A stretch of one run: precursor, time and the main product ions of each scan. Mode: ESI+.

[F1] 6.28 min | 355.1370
mz: [123.045,153.055,177.055,179.035,189.092,221.117,233.118,299.055,299.091,300.094]
rel_int: [93,66,17,15,58,47,19,23,100,17]

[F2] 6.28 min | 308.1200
mz: [139.038,255.067,265.085,281.117,282.120,293.081,294.085]
rel_int: [3,5,3,31,6,100,19]

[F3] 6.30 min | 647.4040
mz: [453.336,454.341,455.341,471.349,539.208]
rel_int: [100,34,5,4,5]

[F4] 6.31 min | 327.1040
mz: [178.063,179.036,189.091,191.070,281.117,295.059,299.092,309.112,310.117,312.061]
rel_int: [32,42,38,19,37,21,93,100,21,37]

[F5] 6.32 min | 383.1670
mz: [105.069,299.091,327.086,328.090,331.132,353.131]
rel_int: [3,4,100,20,4,3]

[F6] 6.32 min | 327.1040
mz: [123.044,151.039,177.091,179.034,189.091,281.116,282.121,299.091,309.112,310.115]
rel_int: [10,10,10,8,9,28,7,7,100,25]

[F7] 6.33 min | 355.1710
mz: [123.045,137.060,153.056,189.091,190.098,207.104,287.055,299.053,301.110,337.145]
rel_int: [20,80,76,100,17,19,22,35,31,23]

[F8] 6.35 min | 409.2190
mz: [191.107,203.070,204.075,207.102,221.082,335.127,337.141,391.190,392.195,393.204]
rel_int: [17,100,11,18,10,12,11,80,25,9]

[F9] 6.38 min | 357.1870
mz: [135.046,147.045,153.056,154.060,179.070,191.107,192.110,221.117,301.107,302.110]
rel_int: [10,11,100,15,10,53,19,20,74,15]

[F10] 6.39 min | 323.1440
mz: [137.024,163.040,189.091,195.080,213.091,214.096,267.060,305.116,308.103,309.106]
rel_int: [72,24,8,41,100,19,8,35,12,8]

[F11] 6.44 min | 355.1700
mz: [137.061,153.055,154.058,189.092,190.096,231.101,271.096,281.081,299.091,337.144]
rel_int: [24,100,9,56,7,9,8,11,20,10]

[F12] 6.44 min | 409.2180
mz: [149.023,161.063,189.091,203.071,205.085,221.080,295.096,335.127,353.137,391.192]
rel_int: [35,27,42,54,30,30,46,55,100,45]

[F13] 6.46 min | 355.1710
mz: [153.056,154.059,179.070,189.092,190.095,215.107]
rel_int: [100,10,4,60,9,6]

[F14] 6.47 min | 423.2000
mz: [189.092,190.095,191.035,349.108,350.111,351.116,367.118,368.122,405.170,406.172]
rel_int: [62,8,26,99,25,5,100,23,17,5]

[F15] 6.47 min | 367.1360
mz: [189.092,190.095,191.035,192.039,268.264,349.107,350.111]
rel_int: [100,15,32,5,9,61,15]

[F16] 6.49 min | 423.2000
mz: [189.091,190.095,191.036,245.080,349.108,350.111,367.117,368.122,369.128,405.169]
rel_int: [58,9,26,9,98,21,100,23,6,16]

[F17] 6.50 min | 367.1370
mz: [189.092,190.097,191.034,268.263,299.089,333.195,333.209,349.106,350.111,351.118]
rel_int: [100,17,29,61,13,9,9,62,10,9]

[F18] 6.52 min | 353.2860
mz: [95.086,121.102,123.118,135.118,149.133,173.133,219.102,243.211,261.222,262.225]
rel_int: [11,10,11,14,12,10,16,23,100,21]

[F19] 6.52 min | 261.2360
mz: [93.071,95.085,107.087,121.103,135.118,145.101,149.133,161.133,163.148,243.212]
rel_int: [55,37,35,73,100,32,76,31,58,98]

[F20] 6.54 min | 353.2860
mz: [109.102,121.102,135.117,137.060,153.056,189.092,207.102,243.211,261.221,262.225]
rel_int: [10,10,12,17,16,26,27,19,100,18]

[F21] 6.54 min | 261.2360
mz: [93.070,107.086,118.924,119.051,121.102,136.933,185.017,203.038,219.173,243.212]
rel_int: [42,26,23,35,32,100,23,32,26,62]

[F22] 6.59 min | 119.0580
mz: [58.065,77.039,78.043,82.054,91.056,93.071,95.049,103.045,103.056,117.069]
rel_int: [10,100,10,6,33,8,52,8,7,8]

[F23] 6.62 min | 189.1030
mz: [105.071,135.046,143.086,147.046,147.081,148.085,151.054,161.097,171.082,174.069]
rel_int: [6,9,13,54,100,11,9,18,33,6]

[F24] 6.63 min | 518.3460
mz: [104.108,105.110,179.034,184.074,185.078,258.109,335.257,500.314,501.316]
rel_int: [63,4,4,100,6,3,3,25,8]

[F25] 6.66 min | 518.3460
mz: [88.034,104.108,105.109,106.050,109.102,184.074,335.257,336.262,500.314,501.317]
rel_int: [5,61,5,4,4,100,39,8,26,11]

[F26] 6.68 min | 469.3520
mz: [217.160,379.117,405.316,423.329,433.309,439.320,440.325,451.322,452.325,453.332]
rel_int: [6,7,7,5,10,24,7,100,31,8]

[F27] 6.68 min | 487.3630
mz: [173.134,187.150,234.160,262.152,408.121,445.165,446.168,447.174,468.323,469.325]
rel_int: [28,25,32,43,30,26,33,32,60,100]

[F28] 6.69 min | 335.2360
mz: [95.085,121.102,187.074,189.094,199.078,252.884,309.112,311.126,319.230,321.107]
rel_int: [27,39,35,28,33,100,35,32,43,30]

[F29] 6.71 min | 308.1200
mz: [281.118,293.081,294.085,295.087]
rel_int: [13,100,21,3]

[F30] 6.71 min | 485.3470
mz: [133.101,219.140,233.154,261.152,271.173,365.142,439.317,445.150,445.164,469.324]
rel_int: [50,60,65,76,40,68,57,42,94,100]

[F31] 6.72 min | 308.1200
mz: [119.050,281.118,293.081,294.085]
rel_int: [3,11,100,21]

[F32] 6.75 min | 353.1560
mz: [153.055,154.059,177.054,189.092,190.096,213.091,219.102,297.075,337.106,339.119]
rel_int: [68,7,4,100,15,12,7,5,4,4]

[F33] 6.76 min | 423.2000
mz: [189.092,191.108,203.071,219.067,349.109,367.118,369.133,389.176,405.169,407.185]
rel_int: [54,92,100,37,50,62,93,53,59,34]

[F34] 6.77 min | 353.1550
mz: [147.083,153.055,154.059,177.056,189.092,190.095,213.091]
rel_int: [4,65,6,4,100,13,14]

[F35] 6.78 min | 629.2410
mz: [321.103]
rel_int: [100]

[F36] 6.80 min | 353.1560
mz: [147.081,153.055,154.059,177.055,189.092,190.095,213.091]
rel_int: [4,69,7,4,100,12,12]

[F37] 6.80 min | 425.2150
mz: [313.071,369.133,370.136,371.141]
rel_int: [3,100,24,3]

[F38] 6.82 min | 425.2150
mz: [313.070,369.133,370.136,371.139]
rel_int: [4,100,25,3]

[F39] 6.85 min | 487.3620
mz: [175.149,187.148,191.180,215.143,233.154,237.149,243.139,251.164,261.149,469.333]
rel_int: [44,26,49,26,100,52,32,19,76,50]

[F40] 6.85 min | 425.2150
mz: [149.024,191.105,231.104,351.131,369.133,370.137,371.138,391.248]
rel_int: [9,4,3,3,100,23,4,4]

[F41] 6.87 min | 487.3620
mz: [175.150,187.150,191.181,215.142,233.153,237.147,243.141,261.147,469.332,470.337]
rel_int: [37,28,69,33,100,44,38,76,60,35]

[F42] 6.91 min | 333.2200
mz: [109.101,121.105,123.117,151.111,165.089,167.103,191.105,252.884,254.872,295.139]
rel_int: [39,49,69,79,100,46,36,74,39,34]

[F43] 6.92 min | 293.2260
mz: [69.071,81.070,107.088,109.101,123.116,125.097,151.112,157.103,275.198,277.218]
rel_int: [21,22,35,15,64,35,100,18,13,35]

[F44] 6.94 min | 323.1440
mz: [123.045,124.048,147.045,189.092,190.095,201.091,269.080]
rel_int: [100,9,10,24,4,3,3]

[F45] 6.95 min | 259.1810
mz: [107.085,133.101,136.931,159.118,171.120,173.133,177.960,185.132,199.147,241.195]
rel_int: [6,9,100,28,9,23,7,7,9,6]

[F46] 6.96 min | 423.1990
mz: [189.092,367.118,368.122,369.129]
rel_int: [3,100,23,9]

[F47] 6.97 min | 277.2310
mz: [81.071,93.070,95.086,107.087,109.102,121.102,133.101,135.117,149.133,195.930]
rel_int: [17,50,22,48,19,83,19,100,53,21]

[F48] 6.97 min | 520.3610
mz: [184.074,185.077,337.271,479.316,502.335]
rel_int: [100,4,8,5,4]

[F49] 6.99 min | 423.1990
mz: [367.118,368.121,369.127]
rel_int: [100,24,4]

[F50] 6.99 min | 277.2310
mz: [79.055,81.070,93.070,95.086,107.086,109.101,121.102,133.102,135.118,149.133]
rel_int: [20,18,46,21,42,16,65,16,100,48]

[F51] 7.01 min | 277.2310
mz: [79.055,81.071,93.071,95.086,107.086,109.102,121.102,133.102,135.117,149.133]
rel_int: [19,17,54,21,54,15,82,21,100,51]

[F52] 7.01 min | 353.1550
mz: [137.061,149.060,153.055,177.055,177.091,229.086,230.089,325.143,335.128,336.130]
rel_int: [33,20,33,55,19,95,17,86,100,23]

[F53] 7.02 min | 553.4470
mz: [81.071,201.163,277.223,369.278,512.335,517.406,518.408,521.383,535.413,536.415]
rel_int: [18,19,25,28,21,39,22,20,100,68]

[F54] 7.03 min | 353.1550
mz: [137.060,149.059,153.056,177.055,177.091,229.086,261.221,325.144,335.128,336.132]
rel_int: [36,20,50,59,20,100,60,78,99,22]

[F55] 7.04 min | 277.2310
mz: [79.055,81.071,93.070,95.087,107.087,109.102,121.102,135.118,149.133,195.930]
rel_int: [21,24,53,22,55,24,93,100,57,27]

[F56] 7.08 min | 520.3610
mz: [104.108,105.111,184.074,185.077,502.330,503.332]
rel_int: [65,4,100,7,26,7]

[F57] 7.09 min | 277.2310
mz: [79.055,81.070,93.070,95.087,107.086,121.102,133.102,135.118,149.133,163.148]
rel_int: [19,20,56,19,51,77,18,100,52,20]

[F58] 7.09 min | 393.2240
mz: [149.024,150.027,151.039,177.055,195.081,203.071,205.086,213.091,337.144,338.147]
rel_int: [49,5,5,6,5,17,14,11,100,24]

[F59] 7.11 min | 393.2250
mz: [149.024,151.039,177.056,195.082,203.071,205.087,213.091,319.132,337.144,338.147]
rel_int: [48,5,6,5,16,13,11,4,100,23]

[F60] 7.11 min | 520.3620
mz: [104.107,105.110,184.074,185.077,258.111,481.334,502.330,503.335]
rel_int: [62,4,100,6,4,3,26,8]

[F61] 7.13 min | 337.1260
mz: [149.025,153.019,173.097,211.075,281.081,282.076,282.089,283.059,295.060,319.097]
rel_int: [12,42,14,14,100,8,20,56,13,10]

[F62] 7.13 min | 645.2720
mz: [189.092,215.108,321.113,322.117,325.101,443.150,453.334,469.168,471.145,535.206]
rel_int: [70,17,100,27,18,55,24,26,24,17]

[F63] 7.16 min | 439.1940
mz: [365.102,366.106,367.111,367.155,421.165,422.168,423.173]
rel_int: [100,25,6,4,52,15,4]

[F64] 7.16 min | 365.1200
mz: [165.020,179.141,277.220,311.093,313.070,313.105,313.121,330.311,347.089,351.247]
rel_int: [28,7,9,9,100,11,6,8,5,10]

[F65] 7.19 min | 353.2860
mz: [81.070,95.086,121.102,123.117,135.118,149.133,173.133,243.211,261.222,262.225]
rel_int: [10,10,10,10,12,12,10,23,100,22]

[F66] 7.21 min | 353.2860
mz: [95.086,109.101,121.102,135.117,149.134,163.148,173.132,243.210,261.221,262.225]
rel_int: [10,10,10,11,10,9,9,20,100,21]

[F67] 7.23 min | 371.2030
mz: [149.061,153.055,165.056,167.071,177.055,205.122,268.264,303.122,315.123,316.125]
rel_int: [44,95,45,26,19,22,18,30,100,23]

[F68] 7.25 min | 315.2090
mz: [136.933,149.060,153.055,165.055,179.072,187.112,188.114,193.086,234.907,269.190]
rel_int: [20,43,44,13,10,100,12,9,24,16]

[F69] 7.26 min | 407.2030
mz: [189.090,203.071,204.076,205.085,321.112,333.113,351.122,352.127,353.139,389.175]
rel_int: [28,66,10,15,19,12,100,25,12,34]

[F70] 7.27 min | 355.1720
mz: [147.044,153.055,154.059,179.071,189.092,190.095,215.107]
rel_int: [12,100,10,11,95,14,6]

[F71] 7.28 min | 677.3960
mz: [189.093]
rel_int: [100]

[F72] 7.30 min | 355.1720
mz: [147.045,147.082,153.056,154.058,179.071,189.092,190.096,215.106]
rel_int: [13,4,100,10,10,97,15,5]

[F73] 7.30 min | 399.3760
mz: [283.264,296.296,297.297]
rel_int: [12,100,25]

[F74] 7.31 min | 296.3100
mz: [81.069,95.087,123.117,135.117,145.102,256.263,277.217,278.209,278.223,279.230]
rel_int: [33,24,19,45,22,45,100,39,40,34]

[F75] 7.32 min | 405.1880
mz: [189.092,203.071,349.107,350.111,351.117]
rel_int: [4,22,100,21,8]

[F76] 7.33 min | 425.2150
mz: [301.070,313.071,314.073,349.108,350.110,351.117,369.133,370.138,406.173,407.179]
rel_int: [12,100,17,11,73,30,83,24,30,14]

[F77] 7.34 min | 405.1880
mz: [189.092,203.072,205.087,207.105,337.145,349.107,350.109,351.123,352.126,391.192]
rel_int: [29,48,12,14,11,100,25,33,11,12]

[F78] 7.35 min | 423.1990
mz: [189.091,263.236,313.072,343.128,349.106,350.112,367.116,369.130,405.169,406.175]
rel_int: [23,16,14,16,100,26,58,17,44,13]

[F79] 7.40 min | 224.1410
mz: [58.062,79.054,91.053,93.071,100.113,101.950,119.050,121.065,165.055,166.057]
rel_int: [3,4,4,29,3,12,5,36,100,13]

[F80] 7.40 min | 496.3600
mz: [104.108,105.110,184.074,185.076,478.329,479.332]
rel_int: [64,4,100,7,26,7]

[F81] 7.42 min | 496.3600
mz: [104.107,105.111,184.074,185.076,258.112,313.272,478.330,479.331]
rel_int: [64,4,100,8,4,4,27,8]

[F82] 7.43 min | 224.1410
mz: [58.066,79.054,91.052,93.070,100.111,101.950,119.050,121.066,165.055,166.057]
rel_int: [5,7,3,37,4,10,4,23,100,9]

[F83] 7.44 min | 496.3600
mz: [104.108,105.112,184.073,185.077,478.329,479.334]
rel_int: [53,3,100,6,28,6]

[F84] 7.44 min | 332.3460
mz: [91.054,92.058,240.270,241.274,252.880]
rel_int: [38,6,100,16,14]

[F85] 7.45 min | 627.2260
mz: [317.178,365.102,415.155,608.430]
rel_int: [69,56,100,62]

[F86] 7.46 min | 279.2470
mz: [67.055,81.070,95.086,109.102,123.117,137.133,149.132,151.149,173.133,209.154]
rel_int: [29,82,100,40,46,37,16,17,22,18]

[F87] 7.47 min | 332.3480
mz: [91.055,240.268,241.271,252.879]
rel_int: [47,100,20,7]

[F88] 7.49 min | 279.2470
mz: [67.055,81.070,95.086,109.102,121.102,123.117,137.133,151.148,173.133,209.153]
rel_int: [32,90,100,46,16,39,39,15,27,16]

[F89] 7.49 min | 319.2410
mz: [93.069,151.115,213.093,237.110,273.223,282.321,300.230,301.213,302.217,305.078]
rel_int: [3,5,5,4,6,5,5,100,16,8]

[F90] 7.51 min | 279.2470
mz: [67.055,81.070,95.086,109.101,121.102,123.118,137.133,173.134,209.153,261.220]
rel_int: [30,93,100,52,16,40,36,31,15,17]

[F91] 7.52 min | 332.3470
mz: [91.054,151.110,240.268,241.273,252.877,291.134]
rel_int: [52,5,100,20,21,9]

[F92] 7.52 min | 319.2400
mz: [69.071,111.077,167.098,199.161,221.175,240.070,273.222,277.231,279.093,301.217]
rel_int: [46,56,61,42,67,48,51,94,50,100]

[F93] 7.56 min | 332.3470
mz: [58.065,81.071,91.054,135.080,206.130,240.268,241.271,249.877,252.879,254.880]
rel_int: [8,5,47,9,14,100,22,6,23,6]

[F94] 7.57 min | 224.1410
mz: [58.066,60.081,79.055,93.070,100.113,101.950,121.066,165.055,166.059]
rel_int: [3,3,6,31,4,7,23,100,11]

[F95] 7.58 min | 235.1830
mz: [57.070,136.929,138.063,154.903,177.922,179.108,180.112,195.093,195.931,197.925]
rel_int: [9,4,4,6,4,100,11,6,20,4]

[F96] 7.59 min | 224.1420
mz: [58.064,60.080,79.055,93.071,100.114,101.950,121.065,165.055,166.057]
rel_int: [4,3,4,21,4,12,23,100,8]

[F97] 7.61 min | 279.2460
mz: [67.054,81.071,95.086,109.103,123.118,137.132,159.113,173.131,197.926,201.047]
rel_int: [28,64,100,59,23,35,16,25,33,15]

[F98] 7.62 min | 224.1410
mz: [58.065,79.054,91.056,93.071,100.112,101.949,121.065,165.056,166.059,182.963]
rel_int: [8,6,4,30,5,11,25,100,9,4]

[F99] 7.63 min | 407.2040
mz: [175.112,189.091,190.095,203.071,245.081,351.123,361.180,389.174,391.191,393.171]
rel_int: [29,100,12,42,13,20,28,15,21,33]

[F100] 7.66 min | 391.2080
mz: [149.025,173.060,189.092,190.094,215.106]
rel_int: [5,3,100,16,12]

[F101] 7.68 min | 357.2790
mz: [193.085,317.209,318.216]
rel_int: [9,100,16]

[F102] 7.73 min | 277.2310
mz: [79.054,81.071,93.071,95.086,107.086,121.102,135.117,149.134,179.145,195.932]
rel_int: [22,43,53,43,57,68,100,43,33,35]

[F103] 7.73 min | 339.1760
mz: [137.060,138.064,147.080,163.076,189.092,190.095,215.106,301.236,323.129,324.131]
rel_int: [83,8,3,26,100,14,6,5,9,4]

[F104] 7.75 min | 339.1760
mz: [137.060,138.063,163.076,189.091,190.095,215.108,240.230,301.235,323.130,324.132]
rel_int: [89,9,26,100,15,7,8,11,13,11]

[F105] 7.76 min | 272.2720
mz: [62.061,71.085,79.052,95.085,131.088,193.930,254.247,255.220,255.235,256.236]
rel_int: [76,19,11,17,13,15,31,23,100,24]

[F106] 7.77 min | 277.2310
mz: [93.070,95.086,107.086,121.101,135.118,147.117,149.133,195.930,197.925,259.207]
rel_int: [75,54,100,84,96,50,70,74,51,39]

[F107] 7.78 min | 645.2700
mz: [189.092,321.112,322.117,379.118,443.145,445.164,453.332,467.082,469.162,535.219]
rel_int: [82,100,22,22,20,18,28,21,17,24]

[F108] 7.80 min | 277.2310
mz: [81.071,93.071,107.086,109.101,135.118,147.117,151.112,165.127,195.931,259.206]
rel_int: [73,80,68,71,82,63,100,78,79,69]

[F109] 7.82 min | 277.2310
mz: [81.071,93.070,95.050,107.086,121.101,147.118,151.113,165.128,231.210,235.170]
rel_int: [37,51,42,43,37,42,100,41,46,40]

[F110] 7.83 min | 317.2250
mz: [109.101,136.932,151.107,219.173,233.151,234.909,279.094]
rel_int: [28,50,33,35,24,100,27]

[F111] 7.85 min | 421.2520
mz: [112.077,146.982,203.044,221.055,321.145,322.149,341.171,367.155]
rel_int: [8,30,13,17,100,10,5,4]

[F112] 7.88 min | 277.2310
mz: [93.071,95.088,107.083,121.103,135.119,149.133,161.134,195.931,197.928,201.046]
rel_int: [42,38,30,44,28,33,30,100,37,29]

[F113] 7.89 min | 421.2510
mz: [146.984,189.092,191.033,203.046,221.054,321.143,322.144,349.106,367.121,403.148]
rel_int: [24,41,14,12,14,100,13,54,39,16]

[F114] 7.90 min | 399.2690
mz: [83.086,101.097,143.012,199.074,200.076,283.265,299.163,300.163,357.146,358.148]
rel_int: [11,16,15,100,6,9,56,8,22,16]

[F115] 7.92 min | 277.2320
mz: [81.068,93.069,95.086,107.087,121.101,135.116,147.116,161.132,195.930,197.926]
rel_int: [70,40,45,68,52,46,37,44,100,42]

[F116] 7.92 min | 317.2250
mz: [97.104,105.074,136.932,216.896,219.173,234.908,234.971,247.145,279.027,279.869]
rel_int: [27,17,100,21,34,92,17,20,17,22]

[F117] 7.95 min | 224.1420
mz: [81.072,91.054,93.071,99.970,100.112,101.950,119.049,121.066,165.055,166.054]
rel_int: [4,4,34,4,5,7,6,26,100,12]

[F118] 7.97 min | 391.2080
mz: [149.024,150.029,167.035,187.153,205.083,321.112,335.129,336.134,363.086,377.170]
rel_int: [89,8,9,7,15,15,100,28,9,7]

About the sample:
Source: Camellia sinensis
Run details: material: green tea
Data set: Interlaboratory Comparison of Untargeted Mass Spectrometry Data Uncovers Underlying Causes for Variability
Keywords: natural products, green tea, comparison
MassIVE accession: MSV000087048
